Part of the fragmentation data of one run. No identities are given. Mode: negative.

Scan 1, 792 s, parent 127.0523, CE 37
strong (>30%): 126.9054

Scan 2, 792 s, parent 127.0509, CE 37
strong (>30%): 126.9054
weak (<5%): 127.0494

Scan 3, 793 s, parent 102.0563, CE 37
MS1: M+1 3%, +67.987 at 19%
strong (>30%): 102.0566 73.2257 79.9661

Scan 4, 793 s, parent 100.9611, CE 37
strong (>30%): 84.9515

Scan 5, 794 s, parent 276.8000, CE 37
strong (>30%): 126.9054 276.8002

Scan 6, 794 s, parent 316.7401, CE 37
strong (>30%): 316.7402
medium (5-30%): 126.9053 112.9860
weak (<5%): 84.0214

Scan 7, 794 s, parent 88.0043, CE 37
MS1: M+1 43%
strong (>30%): 55.7231 82.7080 76.7951 61.7439 68.5428

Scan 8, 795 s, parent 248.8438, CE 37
strong (>30%): 98.9493
medium (5-30%): 248.8441 126.9054 112.9859

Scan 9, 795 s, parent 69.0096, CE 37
strong (>30%): 69.0097

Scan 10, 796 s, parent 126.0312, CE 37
strong (>30%): 71.3973
medium (5-30%): 126.0310 121.1889 118.9004 115.1603 54.1162 77.2432

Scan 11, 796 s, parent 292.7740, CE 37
strong (>30%): 126.9055
medium (5-30%): 292.7734
weak (<5%): 240.9891 52.3027 72.2128 85.2584

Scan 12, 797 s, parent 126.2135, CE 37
strong (>30%): 126.2155
medium (5-30%): 109.4759 62.6444

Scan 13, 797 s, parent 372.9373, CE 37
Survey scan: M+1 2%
strong (>30%): 126.9054

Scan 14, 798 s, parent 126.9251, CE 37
strong (>30%): 126.9054
weak (<5%): 127.0495

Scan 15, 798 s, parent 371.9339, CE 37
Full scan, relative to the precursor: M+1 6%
strong (>30%): 126.9053
weak (<5%): 71.0730

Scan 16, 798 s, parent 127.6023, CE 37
strong (>30%): 117.4585 66.1063 50.0588 58.4540

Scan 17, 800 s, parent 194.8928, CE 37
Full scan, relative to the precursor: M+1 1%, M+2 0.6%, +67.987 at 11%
strong (>30%): 126.9054
weak (<5%): 194.8931 71.0855

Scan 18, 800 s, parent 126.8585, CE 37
strong (>30%): 126.9054

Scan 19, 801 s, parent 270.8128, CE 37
strong (>30%): 126.9053
weak (<5%): 71.7574 270.8133

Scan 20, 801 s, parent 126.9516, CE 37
strong (>30%): 126.9053
weak (<5%): 127.0516

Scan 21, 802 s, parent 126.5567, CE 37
strong (>30%): 126.9053
weak (<5%): 127.0477

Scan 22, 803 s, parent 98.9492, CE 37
strong (>30%): 98.9493
weak (<5%): 82.9544

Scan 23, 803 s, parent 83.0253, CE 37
strong (>30%): 83.0253
medium (5-30%): 73.0977
weak (<5%): 57.1758 57.1992

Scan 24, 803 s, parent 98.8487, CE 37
strong (>30%): 82.9545

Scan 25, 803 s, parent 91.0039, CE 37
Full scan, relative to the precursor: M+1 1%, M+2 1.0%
strong (>30%): 72.2974 57.1671 70.2747 77.4400 85.9126

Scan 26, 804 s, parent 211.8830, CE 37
strong (>30%): 126.9053
medium (5-30%): 211.8832
weak (<5%): 137.1648 90.9929

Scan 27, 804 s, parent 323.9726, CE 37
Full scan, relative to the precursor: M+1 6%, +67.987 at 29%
strong (>30%): 126.9053
medium (5-30%): 251.9512
weak (<5%): 102.0560 165.8907 246.9272 320.0617 76.0142

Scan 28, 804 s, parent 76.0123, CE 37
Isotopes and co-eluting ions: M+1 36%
strong (>30%): 76.0123
medium (5-30%): 68.9433

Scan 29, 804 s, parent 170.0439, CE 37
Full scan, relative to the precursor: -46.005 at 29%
strong (>30%): 102.0563
medium (5-30%): 101.8474
weak (<5%): 83.2286 78.3886 75.0566

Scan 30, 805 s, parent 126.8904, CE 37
strong (>30%): 126.9053

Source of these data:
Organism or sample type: Mus musculus
MS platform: Thermo Q Exactive Plus Orbitrap
Study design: Primary hepatocytes from GLS2 knockout and wild-type mice were compared after a glutamine-free period and 60 min of glutamine resupply. The aim was to find metabolite features altered by GLS2 loss and to test a retention time prediction model for identifying them.
Genotype: wild type
Treatment: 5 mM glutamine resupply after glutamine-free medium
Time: 60 min after glutamine
Material: primary hepatocytes
Sample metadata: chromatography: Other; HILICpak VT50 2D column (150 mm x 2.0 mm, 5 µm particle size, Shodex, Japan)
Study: GLS2KO vs WT mouse hepatocytes
